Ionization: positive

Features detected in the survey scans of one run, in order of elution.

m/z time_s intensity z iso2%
469.905 1043 3.1e1 - -
527.500 1043 2.3e1 - -
236.974 1043 1.8e1 - -
551.493 1043 7.0e1 - -
633.549 1043 6.3e1 - -
455.289 1043 3.6e1 - -
754.644 1043 2.8e1 - -
537.878 1043 2.1e1 - -
637.594 1044 6.1e1 - -
600.501 1044 5.3e1 - -
670.589 1044 4.8e1 - -
520.453 1044 3.4e1 - -
701.625 1044 3.0e1 - -
886.562 1044 2.3e1 - -
635.578 1044 7.7e1 - -
657.559 1044 5.4e1 - -
614.520 1044 5.1e1 - -
628.539 1044 5.1e1 - -
496.452 1044 3.5e1 - -
749.657 1044 2.5e1 - -
517.405 1044 2.2e1 - -
326.866 1044 2.1e1 - -
585.586 1044 1.5e1 - -
704.627 1045 6.3e1 - -
702.622 1045 6.1e1 - -
670.567 1045 5.5e1 - -
362.910 1045 4.7e1 - -
764.459 1045 2.5e1 - -
365.873 1045 1.5e1 - -
338.326 1045 7.9e1 1 -
690.615 1045 7.2e1 - -
721.619 1045 4.3e1 - -
229.137 1045 2.8e1 - -
514.493 1045 2.7e1 - -
579.517 1046 7.6e1 - -
672.589 1046 7.3e1 - -
326.333 1046 3.4e1 - -
584.567 1046 3.3e1 - -
591.522 1046 7.0e1 - -
526.496 1046 5.2e1 - -
712.614 1046 4.4e1 - -
559.450 1046 3.5e1 - -
750.449 1046 1.8e1 - -
644.564 1047 7.1e1 - -
688.611 1047 7.0e1 - -
661.582 1047 6.9e1 - -
643.548 1047 4.8e1 - -
586.490 1047 4.4e1 - -
1022.568 1047 4.3e1 - -
546.461 1047 4.1e1 - -
587.484 1047 3.9e1 - -
585.471 1047 3.4e1 - -
766.686 1047 3.1e1 - -
584.456 1047 2.3e1 - -
489.383 1047 1.5e1 - -
588.504 1047 7.4e1 - -
706.627 1047 6.8e1 - -
656.565 1047 5.7e1 - -
736.662 1047 5.0e1 - -
413.250 1047 3.8e1 - -
573.471 1047 3.6e1 - -
554.522 1048 7.2e1 - -
562.493 1048 7.0e1 - -
548.483 1048 5.8e1 - -
675.607 1048 5.4e1 - -
699.612 1048 3.6e1 - -
500.487 1048 2.4e1 - -
749.680 1048 2.2e1 - -
663.605 1048 6.6e1 - -
673.589 1048 6.1e1 - -
556.547 1048 3.7e1 - -
535.456 1048 3.3e1 - -
639.613 1048 3.0e1 - -
513.487 1048 2.1e1 - -
595.551 1049 7.1e1 - -
581.541 1049 6.7e1 - -
441.274 1049 6.6e1 - -
567.530 1049 5.4e1 - -
589.502 1049 5.2e1 - -
469.898 1049 4.2e1 - -
539.501 1049 4.0e1 - -
494.435 1049 3.9e1 - -
597.481 1049 2.6e1 - -
747.719 1049 2.3e1 - -
631.542 1049 6.4e1 - -
619.554 1049 6.1e1 - -
534.460 1049 5.1e1 - -
572.476 1049 3.9e1 - -
738.654 1049 3.0e1 - -
511.466 1049 2.5e1 - -
787.619 1049 2.2e1 - -
681.662 1049 2.0e1 - -
659.580 1050 5.5e1 - -
655.552 1050 4.3e1 - -
537.475 1050 4.2e1 - -
505.415 1050 2.2e1 - -
530.809 1050 2.1e1 - -
680.617 1050 7.4e1 - -
602.508 1050 6.7e1 - -
526.505 1050 6.0e1 - -
563.495 1050 4.9e1 - -
508.459 1050 3.9e1 - -
304.959 1050 3.0e1 - -
523.472 1050 2.8e1 - -
518.436 1050 2.6e1 - -
544.451 1050 2.6e1 - -
605.850 1050 2.5e1 - -
611.471 1050 2.2e1 - -
466.407 1050 1.9e1 - -
265.955 1051 8.2e1 - -
550.499 1051 7.7e1 - -
536.485 1051 7.6e1 - -
602.517 1051 7.2e1 - -
658.580 1051 6.8e1 - -
600.510 1051 5.6e1 - -
513.499 1051 1.6e1 - -
593.533 1051 7.1e1 - -
684.589 1051 5.4e1 - -
627.532 1051 5.1e1 - -
535.465 1051 4.2e1 - -
559.458 1051 2.8e1 - -
694.623 1052 6.8e1 - -
696.613 1052 5.7e1 - -
560.475 1052 5.3e1 - -
659.568 1052 5.1e1 - -
657.561 1052 4.5e1 - -
760.670 1052 3.7e1 - -
777.711 1052 1.9e1 - -
693.547 1052 1.9e1 - -
903.649 1052 1.7e1 - -
704.630 1052 7.7e1 - -
621.567 1052 7.4e1 - -
700.602 1052 5.5e1 - -
534.467 1052 5.1e1 - -
524.489 1052 4.7e1 - -
510.469 1052 4.4e1 - -
523.463 1052 3.5e1 - -
527.507 1052 3.1e1 - -
783.658 1052 1.7e1 - -
630.547 1053 8.2e1 - -
624.604 1053 7.8e1 - -
638.608 1053 7.8e1 - -
644.553 1053 7.4e1 - -
554.530 1053 7.1e1 - -
540.513 1053 6.9e1 - -
537.479 1053 3.6e1 - -
756.666 1053 3.1e1 - -
740.642 1053 3.0e1 - -
102.095 1053 2.6e1 - -
493.414 1053 2.0e1 - -
617.533 1053 5.4e1 - -
714.616 1053 5.3e1 - -
614.519 1053 5.0e1 - -
587.486 1053 4.6e1 - -
558.460 1053 2.6e1 - -
427.280 1053 2.5e1 - -
673.841 1053 1.9e1 - -
576.515 1054 7.6e1 - -
637.587 1054 7.1e1 - -
686.603 1054 6.3e1 - -
702.621 1054 6.0e1 - -
565.507 1054 4.8e1 - -
478.407 1054 1.7e1 - -
616.534 1054 7.3e1 - -
574.493 1054 6.5e1 - -
714.631 1054 3.9e1 - -
520.450 1054 3.0e1 - -
595.444 1054 2.3e1 - -
782.655 1054 2.1e1 - -
647.580 1055 6.1e1 - -
567.510 1055 5.1e1 - -
684.598 1055 4.5e1 - -
699.604 1055 3.5e1 - -
528.509 1055 2.4e1 - -
783.129 1055 6.8e1 - -
663.608 1055 5.3e1 - -
534.458 1055 4.1e1 - -
703.631 1055 3.9e1 - -
171.185 1056 8.0e1 - -
782.127 1056 7.1e1 - -
100.117 1056 4.1e1 - -
695.591 1056 4.0e1 - -
597.568 1056 3.1e1 - -
462.829 1056 2.3e1 - -
105.958 1056 6.2e1 - -
734.669 1056 5.8e1 - -
102.133 1056 4.7e1 - -
129.992 1056 4.5e1 - -
617.522 1056 4.5e1 - -
413.245 1056 3.8e1 - -
229.134 1056 3.4e1 - -
561.470 1056 3.1e1 - -
441.288 1057 5.2e1 - -
534.474 1057 3.5e1 - -
539.491 1057 2.8e1 - -
596.569 1057 7.6e1 - -
720.632 1057 5.2e1 - -
581.533 1057 4.8e1 - -
741.823 1057 4.2e1 - -
441.280 1057 4.0e1 - -
526.497 1057 4.0e1 - -
530.812 1057 3.1e1 - -
588.507 1058 4.8e1 - -
583.548 1058 3.1e1 - -
621.395 1058 8.1e1 - -
692.636 1058 7.3e1 - -
413.254 1058 4.3e1 - -
609.578 1059 5.6e1 - -
401.919 1059 4.8e1 - -
726.623 1059 3.1e1 - -
676.592 1059 7.8e1 - -
704.616 1059 7.1e1 - -
554.530 1059 6.0e1 - -
538.504 1059 4.9e1 - -
548.483 1059 4.8e1 - -
741.837 1059 4.7e1 - -
586.491 1059 3.6e1 - -
687.602 1059 3.5e1 - -
1249.615 1059 1.6e1 - -
662.596 1060 8.0e1 - -
660.580 1060 7.8e1 - -
644.558 1060 6.8e1 - -
870.708 1060 5.6e1 - -
710.625 1060 5.3e1 - -
614.518 1060 4.7e1 - -
738.660 1060 4.0e1 - -
431.897 1060 2.9e1 - -
1043.721 1060 1.9e1 - -
808.762 1060 1.7e1 - -
569.547 1060 3.1e1 - -
932.677 1060 2.5e1 - -
741.821 1061 7.2e1 - -
716.628 1061 6.1e1 - -
682.589 1061 5.9e1 - -
1178.681 1061 5.7e1 - -
537.879 1061 5.7e1 - -
938.691 1061 5.5e1 - -
577.494 1061 4.2e1 - -
701.609 1061 3.3e1 - -
598.476 1061 2.2e1 - -
734.742 1061 7.5e1 - -
668.583 1061 5.2e1 - -
877.786 1061 5.1e1 - -
629.535 1061 4.3e1 - -
1022.560 1061 3.9e1 - -
1450.608 1061 2.8e1 - -
508.461 1061 2.6e1 - -
1038.615 1061 1.6e1 - -
1246.656 1062 4.3e1 - -
669.549 1062 4.1e1 - -
561.480 1062 3.5e1 - -
725.636 1062 3.3e1 - -
1142.629 1062 3.3e1 - -
1111.685 1062 2.0e1 - -
861.651 1062 1.6e1 - -
1042.717 1062 7.5e1 - -
672.576 1062 7.1e1 - -
605.541 1062 6.4e1 - -
619.544 1062 6.1e1 - -
661.589 1062 5.9e1 - -
673.842 1062 5.7e1 - -
574.490 1062 5.3e1 - -
565.516 1062 4.4e1 - -
1314.642 1062 4.2e1 - -
758.657 1062 3.6e1 - -
685.572 1062 3.6e1 - -
527.501 1062 2.1e1 - -
675.612 1063 5.6e1 - -
1074.663 1063 4.1e1 - -
738.647 1063 3.7e1 - -
584.572 1063 3.2e1 - -
1217.684 1063 2.6e1 - -
506.422 1063 2.5e1 - -
749.630 1063 2.5e1 - -
903.649 1063 2.1e1 - -
596.559 1063 7.7e1 - -
610.583 1063 7.1e1 - -
562.493 1063 6.6e1 - -
877.768 1063 5.7e1 - -
668.597 1063 5.5e1 - -
710.606 1063 4.9e1 - -
581.541 1063 4.8e1 - -
1382.618 1063 3.7e1 - -
667.533 1063 3.6e1 - -
922.965 1063 1.5e1 - -
635.562 1064 6.0e1 - -
687.580 1064 5.0e1 - -
945.757 1064 4.6e1 - -
713.595 1064 4.0e1 - -
549.480 1064 3.9e1 - -
977.691 1064 3.0e1 - -
496.454 1064 2.5e1 - -
1045.675 1064 2.1e1 - -
635.837 1064 2.1e1 - -
215.125 1064 2.0e1 - -
644.863 1064 1.7e1 - -
802.727 1064 6.7e1 - -
603.512 1064 5.6e1 - -
666.764 1064 3.9e1 - -
641.522 1064 3.5e1 - -
546.471 1064 3.2e1 - -
742.629 1064 3.2e1 - -
550.500 1065 6.5e1 - -
591.523 1065 6.4e1 - -
670.576 1065 4.8e1 - -
537.479 1065 4.3e1 - -
534.475 1065 4.2e1 - -
572.469 1065 3.0e1 - -
518.439 1065 2.7e1 - -
326.863 1065 2.2e1 - -
462.827 1065 1.8e1 - -
568.537 1066 7.3e1 - -
552.518 1066 7.3e1 - -
630.541 1066 6.9e1 - -
576.506 1066 6.5e1 - -
688.606 1066 6.3e1 - -
631.533 1066 6.2e1 - -
605.862 1066 5.8e1 - -
588.499 1066 5.8e1 - -
698.606 1066 5.7e1 - -
656.553 1066 5.1e1 - -
498.462 1066 2.5e1 - -
708.643 1066 5.8e1 - -
536.480 1066 5.0e1 - -
587.472 1066 4.6e1 - -
613.498 1066 4.5e1 - -
685.580 1066 4.5e1 - -
1006.680 1066 3.8e1 - -
598.785 1066 2.9e1 - -
469.901 1067 7.4e1 - -
590.527 1067 7.0e1 - -
704.626 1067 6.7e1 - -
647.579 1067 6.7e1 - -
644.548 1067 6.7e1 - -
649.589 1067 6.7e1 - -
672.590 1067 5.8e1 - -
538.494 1067 5.7e1 - -
602.524 1067 5.6e1 - -
548.481 1067 5.4e1 - -
526.492 1067 4.6e1 - -
715.608 1067 3.3e1 - -
530.808 1067 3.3e1 - -
544.445 1067 2.7e1 - -
525.490 1067 2.6e1 - -
621.562 1067 7.5e1 - -
676.616 1067 6.6e1 - -
615.513 1067 5.7e1 - -
524.479 1067 5.0e1 - -
628.532 1067 4.8e1 - -
611.569 1067 4.6e1 - -
689.604 1067 4.4e1 - -
559.463 1067 3.3e1 - -
558.459 1067 2.6e1 - -
242.921 1067 2.6e1 - -
675.597 1068 5.4e1 - -
726.634 1068 3.4e1 - -
520.457 1068 3.2e1 - -
101.076 1068 6.9e1 - -
295.877 1069 7.6e1 - -
102.514 1069 5.5e1 - -
137.968 1070 4.5e1 - -
158.006 1070 7.6e1 - -
153.991 1070 2.9e1 - -
108.966 1070 2.2e1 - -
130.012 1071 2.6e1 - -
163.992 1071 1.8e1 - -
178.989 1071 3.2e1 - -
274.853 1073 7.7e1 - -
239.887 1073 7.3e1 - -
253.900 1073 6.5e1 - -
370.821 1073 4.1e1 - -
165.985 1073 6.7e1 - -
396.718 1073 6.3e1 - -
458.714 1073 3.3e1 - -
413.723 1073 3.0e1 - -
432.703 1073 1.6e1 - -
131.936 1074 3.7e1 - -
187.953 1074 1.9e1 - -
169.978 1075 5.9e1 - -
358.794 1075 4.2e1 - -
126.968 1075 3.5e1 - -
199.980 1075 2.6e1 - -
171.994 1076 7.7e1 - -
145.937 1076 3.9e1 - -
259.878 1076 3.8e1 - -
494.783 1076 2.9e1 - -
124.964 1076 2.2e1 - -
449.774 1076 2.0e1 - -
230.869 1076 1.9e1 - -
160.968 1076 1.5e1 - -
130.014 1076 3.0e1 - -
127.970 1076 2.3e1 - -
159.969 1077 6.9e1 - -
110.525 1077 3.1e1 - -
300.889 1077 2.4e1 - -
421.777 1077 1.7e1 - -
147.971 1077 7.2e1 - -
114.973 1077 6.3e1 - -
156.971 1077 5.0e1 - -
304.878 1077 3.8e1 - -
